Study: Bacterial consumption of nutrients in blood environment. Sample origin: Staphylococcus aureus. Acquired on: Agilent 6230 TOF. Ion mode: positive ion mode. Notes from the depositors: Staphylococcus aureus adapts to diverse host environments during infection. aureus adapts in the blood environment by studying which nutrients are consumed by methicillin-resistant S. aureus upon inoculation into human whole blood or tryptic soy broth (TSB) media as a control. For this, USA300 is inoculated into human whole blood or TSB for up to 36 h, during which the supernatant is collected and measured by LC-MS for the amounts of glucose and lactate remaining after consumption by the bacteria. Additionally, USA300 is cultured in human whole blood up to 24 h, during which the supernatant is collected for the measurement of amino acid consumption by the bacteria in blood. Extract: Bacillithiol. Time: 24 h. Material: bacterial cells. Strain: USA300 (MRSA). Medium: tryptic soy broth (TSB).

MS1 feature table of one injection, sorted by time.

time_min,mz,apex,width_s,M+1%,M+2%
1.25,197.119,1.8e4,10,-,-
1.25,551.508,1.8e4,18,-,-
1.25,285.169,1.6e4,6,-,-
1.25,476.328,1.5e4,9,-,-
1.25,263.113,1.4e4,14,-,-
1.25,152.074,1.3e4,5,-,-
1.25,519.337,1.3e4,4,-,-
1.25,589.427,1.3e4,5,-,-
1.25,150.093,1.2e4,5,-,-
1.27,112.039,3.9e4,7,-,-
1.27,172.123,3.6e4,17,-,-
1.27,99.081,3.4e4,8,-,-
1.27,168.140,3.1e4,5,-,-
1.27,279.218,2.5e4,5,-,-
1.27,717.351,1.8e4,8,-,-
1.27,388.254,1.6e4,8,-,-
1.29,649.462,3.0e4,4,-,-
1.29,176.058,2.8e4,10,-,-
1.29,104.072,2.2e4,9,-,-
1.29,200.097,1.4e4,17,-,-
1.29,276.119,1.4e4,7,-,-
1.29,264.112,1.3e4,8,-,-
1.29,891.585,1.3e4,4,-,-
1.30,148.134,5.0e4,21,-,-
1.30,516.251,4.5e4,17,-,-
1.30,162.150,4.3e4,19,-,-
1.30,764.557,4.0e4,5,52,-
1.30,271.157,2.7e4,5,-,-
1.30,370.227,2.3e4,13,-,-
1.30,85.078,1.9e4,12,-,-
1.30,272.084,1.5e4,4,-,-
1.30,217.112,1.2e4,11,-,-
1.30,329.289,1.2e4,8,-,-
1.32,55.054,5.3e4,8,-,-
1.32,809.584,5.1e4,6,55,19
1.32,175.172,4.2e4,6,-,-
1.32,189.188,3.6e4,6,-,-
1.32,385.306,1.9e4,7,-,-
1.32,83.084,1.7e4,16,-,-
1.32,120.049,1.4e4,8,-,-
1.32,271.100,1.2e4,4,-,-
1.32,537.396,1.2e4,6,-,-
1.32,217.189,1.0e4,10,-,-
1.32,62.051,9.6e3,5,-,-
1.32,666.464,9.4e3,6,-,-
1.32,53.003,8.4e3,8,-,-
1.34,175.101,3.6e4,26,-,-
1.34,279.165,2.4e4,15,-,-
1.34,302.133,1.4e4,8,-,-
1.34,786.534,1.2e4,6,72,-
1.34,750.408,1.2e4,6,62,67
1.34,846.529,9.2e3,5,-,-
1.34,856.566,8.0e3,5,-,-
1.34,283.085,7.4e3,6,-,-
1.34,711.505,6.1e3,4,-,-
1.35,149.120,4.0e4,11,-,-
1.35,1000.786,2.8e4,8,76,33
1.35,945.725,1.5e4,7,65,-
1.35,820.538,1.3e4,7,66,-
1.35,719.357,8.5e3,9,-,-
1.35,848.529,7.5e3,4,-,-
1.35,701.338,6.8e3,9,-,-
1.37,794.514,8.8e3,5,-,-
1.37,356.133,8.0e3,7,-,-
1.39,792.498,9.2e3,5,71,-
1.39,715.548,7.1e3,6,-,-
1.40,395.368,1.0e4,12,-,-
1.40,413.224,8.1e3,14,-,-
1.40,515.418,6.2e3,8,-,-
1.42,613.574,8.7e3,5,-,-
1.44,518.349,1.1e4,11,-,-
1.44,391.291,1.0e4,6,-,-
1.44,200.060,8.3e3,6,-,-
1.44,459.312,8.2e3,8,-,-
1.44,519.358,7.9e3,9,-,-
1.45,297.065,4.9e4,14,17,21
1.45,189.103,1.2e4,6,-,-
1.45,593.570,9.9e3,8,-,-
1.45,64.076,7.1e3,9,-,-
1.45,363.311,6.2e3,10,-,-
1.47,565.567,2.9e4,9,43,-
1.47,517.356,9.6e3,10,-,-
1.47,219.063,8.2e3,6,-,-
1.47,258.114,8.0e3,12,-,-
1.47,465.380,6.1e3,6,-,-
1.49,457.263,5.0e4,4,-,-
1.49,299.265,4.6e4,6,-,-
1.49,521.294,2.6e4,6,-,-
1.49,439.253,2.4e4,4,-,-
1.49,438.383,2.1e4,167,37,-
1.49,399.256,2.0e4,14,-,-
1.49,350.148,2.0e4,17,-,-
1.49,232.091,1.7e4,12,-,-
1.49,546.403,1.0e4,7,-,-
1.49,424.368,8.1e3,9,-,-
1.49,296.266,7.6e3,8,-,-
1.50,938.676,4.3e4,6,52,-
1.50,896.630,4.0e4,3,-,-
1.50,901.586,3.5e4,4,52,-
1.50,535.307,2.9e4,6,45,-
